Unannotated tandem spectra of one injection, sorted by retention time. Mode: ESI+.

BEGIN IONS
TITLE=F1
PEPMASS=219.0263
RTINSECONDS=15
84.0457 8
84.0815 10
110.0611 13
126.0893 6
129.0013 8
130.0472 6
131.0182 12
136.0615 11
140.0733 5
144.0678 6
147.0165 7
148.0598 100
149.0668 8
160.0609 21
172.0942 10
202.1058 11
END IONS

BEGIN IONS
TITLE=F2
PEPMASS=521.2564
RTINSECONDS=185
86.0995 3
120.0770 6
129.0997 4
136.0733 4
159.0914 3
165.0576 3
215.1368 4
229.1514 3
235.1046 3
519.2807 3
521.2590 100
END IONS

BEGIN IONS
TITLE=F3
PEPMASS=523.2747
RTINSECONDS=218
120.0791 12
133.0842 6
229.1536 8
349.1843 6
393.2090 8
498.2500 7
520.2628 48
520.7663 28
521.2620 21
523.2731 100
END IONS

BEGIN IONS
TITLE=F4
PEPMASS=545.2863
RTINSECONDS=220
89.0605 4
133.0848 4
159.0889 3
180.0996 3
217.1006 4
233.0711 3
262.1330 3
349.1794 3
542.2051 3
542.2732 35
542.7795 27
543.2791 13
545.2863 100
END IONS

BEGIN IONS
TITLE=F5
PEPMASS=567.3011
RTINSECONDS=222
89.0581 3
111.0434 2
129.0996 2
133.0833 7
155.0683 2
177.1098 2
215.1423 2
287.1512 2
349.1842 2
393.2108 2
423.2007 2
542.2730 5
542.7828 2
564.2896 33
564.7926 23
565.2963 10
565.7982 5
567.2984 100
END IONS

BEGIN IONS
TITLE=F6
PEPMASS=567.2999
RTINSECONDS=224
89.0609 3
133.0836 8
136.0743 4
182.0782 3
201.1219 3
261.1317 3
287.1425 3
349.1808 5
393.2079 4
437.2320 4
481.2595 4
542.2822 4
564.2908 32
564.7905 27
565.2930 9
565.7934 5
567.2996 100
END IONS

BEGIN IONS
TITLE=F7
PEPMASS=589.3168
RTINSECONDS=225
89.0583 2
133.0843 3
177.1109 2
180.0992 2
217.1068 3
243.1189 1
261.1312 1
277.0955 1
287.1413 1
305.1566 1
393.2093 3
437.2328 3
558.0206 3
564.2853 3
565.2900 2
586.3033 39
586.8045 18
587.3076 11
587.8093 2
589.3107 100
END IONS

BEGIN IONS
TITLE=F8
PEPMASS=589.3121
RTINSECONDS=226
89.0595 4
133.0882 3
201.1261 2
215.1403 1
217.1222 1
229.1536 1
233.0701 1
251.0796 2
261.1278 3
305.1588 1
349.1850 3
393.2060 2
437.2332 2
558.0085 2
560.2189 1
564.2913 3
586.3028 34
586.8046 19
587.3080 10
587.7983 2
589.3123 100
END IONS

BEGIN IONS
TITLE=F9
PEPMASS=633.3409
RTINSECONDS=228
89.0590 4
120.0817 4
133.0853 6
136.0753 4
343.1632 11
344.1681 4
437.2307 3
630.3311 30
630.8307 19
631.3280 7
631.8337 3
633.3376 100
END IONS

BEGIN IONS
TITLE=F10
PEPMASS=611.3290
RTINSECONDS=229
89.0590 7
113.0577 2
133.0848 16
155.0675 5
177.1108 3
199.0977 3
243.1216 2
305.1553 2
331.1808 2
343.1653 3
344.1769 3
345.1806 3
393.2106 2
437.2298 2
470.2652 5
486.2592 6
487.2620 3
608.3151 26
608.8139 18
609.3221 11
609.8232 3
611.3256 100
END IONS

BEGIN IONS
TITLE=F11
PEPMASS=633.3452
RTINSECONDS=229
89.0595 2
133.0842 5
177.1116 2
201.1170 1
217.1042 2
343.1643 21
344.1722 41
345.1767 4
349.1875 2
393.2081 2
437.2354 2
468.2510 2
469.2583 10
470.2601 2
481.2661 2
512.2393 7
609.3222 2
630.3282 27
630.8305 15
631.3330 9
631.8323 3
633.3375 100
END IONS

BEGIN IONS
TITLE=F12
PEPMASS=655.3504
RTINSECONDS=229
133.0842 10
136.0747 4
393.2008 4
437.2361 3
481.2579 4
652.3416 27
652.8452 27
653.3475 9
653.8461 5
655.3506 100
END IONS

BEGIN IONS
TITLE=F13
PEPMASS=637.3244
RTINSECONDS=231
89.0595 4
133.0848 8
180.1026 4
187.1060 3
229.1553 3
343.1658 54
344.1725 100
345.1752 26
346.1809 4
469.2582 21
470.2628 7
510.2300 4
512.2433 18
633.3328 4
633.8390 62
634.3436 37
634.8414 17
635.3463 3
637.3232 56
END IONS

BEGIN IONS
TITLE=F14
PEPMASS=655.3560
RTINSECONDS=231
89.0596 2
111.0448 1
133.0846 5
134.0906 1
155.0697 1
217.1047 1
261.1360 1
305.1553 1
331.1760 2
393.2120 3
437.2312 2
630.3245 1
652.3430 31
652.8454 20
653.3459 8
653.8503 3
655.3508 100
END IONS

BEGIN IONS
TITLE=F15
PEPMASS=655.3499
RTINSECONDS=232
89.0588 2
111.0418 1
133.0854 3
175.0888 1
177.1106 2
217.1082 1
243.1259 1
261.1332 1
287.1106 1
349.1848 1
393.2119 2
437.2412 2
438.2318 1
481.2623 2
482.2658 1
525.2955 2
591.2967 1
652.3428 26
652.8439 20
653.3452 7
653.8431 3
655.3513 100
END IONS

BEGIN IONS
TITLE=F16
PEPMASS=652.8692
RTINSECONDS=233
89.0609 89
95.0505 29
133.0878 100
136.0739 26
177.1137 43
181.0503 28
199.0981 34
219.1235 30
313.1830 30
349.1840 44
393.2161 35
437.2388 49
481.2627 73
562.3024 28
END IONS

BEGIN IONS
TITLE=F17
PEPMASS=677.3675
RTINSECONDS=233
89.0598 4
133.0864 6
175.0942 2
177.1098 5
199.0931 1
261.1342 1
305.1601 2
349.1764 3
437.2331 2
438.2411 2
481.2658 2
674.3533 33
674.8589 20
675.3565 10
675.8619 4
677.3629 100
END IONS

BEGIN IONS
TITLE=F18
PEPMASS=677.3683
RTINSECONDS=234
89.0614 1
133.0842 5
155.0692 1
166.0897 1
177.1099 2
187.1431 1
217.1029 1
243.1208 1
305.1558 1
349.1837 3
393.2047 2
394.2166 1
437.2318 3
438.2418 1
481.2623 3
674.3549 29
674.8575 17
675.3564 8
675.8644 4
677.3630 100
END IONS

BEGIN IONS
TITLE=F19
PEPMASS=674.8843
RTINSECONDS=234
87.0444 59
89.0575 51
133.0848 100
147.0422 33
159.0882 38
177.1120 49
229.1531 33
261.1296 36
287.1482 40
305.1584 38
349.1824 68
393.2063 55
437.2334 80
481.2565 70
525.2910 77
END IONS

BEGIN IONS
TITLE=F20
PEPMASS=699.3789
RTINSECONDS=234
89.0617 4
120.0783 4
133.0857 7
177.1139 3
180.1020 4
525.2834 3
696.3677 32
696.8722 14
697.3696 8
699.3785 100
END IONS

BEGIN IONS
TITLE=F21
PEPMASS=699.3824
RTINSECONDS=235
87.0449 1
89.0595 4
120.0787 1
133.0842 5
137.0603 2
177.1113 2
261.1309 3
305.1537 1
349.1811 1
393.2195 1
437.2364 1
481.2554 2
525.2873 2
674.8674 1
696.3691 27
696.8691 19
697.3687 8
697.8724 3
699.3768 100
END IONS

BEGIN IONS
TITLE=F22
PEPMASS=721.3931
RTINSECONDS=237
113.0594 2
133.0860 5
287.1432 1
349.1869 3
419.2284 2
437.2328 3
481.2589 2
525.2960 2
569.3121 2
718.3825 30
718.8837 19
719.3820 8
719.8862 4
721.3876 100
END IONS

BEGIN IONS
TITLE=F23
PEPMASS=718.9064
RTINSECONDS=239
89.0603 29
133.0855 100
176.9600 19
177.1114 67
199.0939 21
481.2655 27
END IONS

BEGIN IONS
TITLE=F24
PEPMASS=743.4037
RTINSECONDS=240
89.0593 3
133.0842 8
147.0418 3
393.2096 4
437.2373 3
481.2586 4
525.2805 3
569.3279 2
740.3915 19
740.8915 16
741.3990 10
741.9012 4
743.4028 100
END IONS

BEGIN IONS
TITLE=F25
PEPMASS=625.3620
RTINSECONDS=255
393.9702 3
477.9890 5
540.0060 12
558.0167 4
622.0289 100
623.0316 24
END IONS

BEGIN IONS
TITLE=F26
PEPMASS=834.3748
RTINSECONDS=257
180.1010 100
181.1049 17
305.1856 9
530.1971 21
531.2029 6
532.2000 4
END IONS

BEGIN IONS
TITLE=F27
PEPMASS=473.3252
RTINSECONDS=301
429.2630 5
471.3089 13
473.3236 100
END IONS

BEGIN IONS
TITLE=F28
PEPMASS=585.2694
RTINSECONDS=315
253.1317 29
254.1330 8
271.1101 5
279.1140 3
297.1227 90
298.1243 17
299.1367 9
343.1293 20
344.1310 4
450.2092 5
451.2074 3
525.2491 3
555.2592 3
558.0144 5
566.2428 4
583.2560 100
585.2675 56
END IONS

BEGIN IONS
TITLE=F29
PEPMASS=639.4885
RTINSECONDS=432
321.2087 9
339.2195 72
340.2233 13
341.2312 4
355.2166 3
357.2322 100
358.2349 23
359.2381 4
375.2430 44
376.2445 12
377.2517 3
639.4894 26
END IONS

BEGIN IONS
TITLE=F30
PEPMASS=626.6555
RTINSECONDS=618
190.9002 5
393.9716 3
394.9708 4
476.9951 6
477.9932 3
478.9893 6
540.0104 4
541.0085 14
542.0082 4
559.0198 6
560.0262 4
622.0261 5
623.0309 100
624.0340 62
625.0386 6
END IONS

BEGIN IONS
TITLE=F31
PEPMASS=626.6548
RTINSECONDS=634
190.9018 6
331.9554 3
394.9702 4
456.9869 6
476.9939 4
477.9916 4
478.9864 3
540.0092 4
541.0134 18
542.0126 6
559.0278 7
560.0192 3
622.0275 3
623.0311 100
624.0343 70
625.0403 8
END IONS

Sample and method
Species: Homo sapiens
MS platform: impact
Material: feces
Treatment: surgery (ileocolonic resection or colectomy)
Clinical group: Crohn's disease
Project: SEED Grants - IBD Fecal
Tags: GNPS, IBD, Fecal, Metabolomics
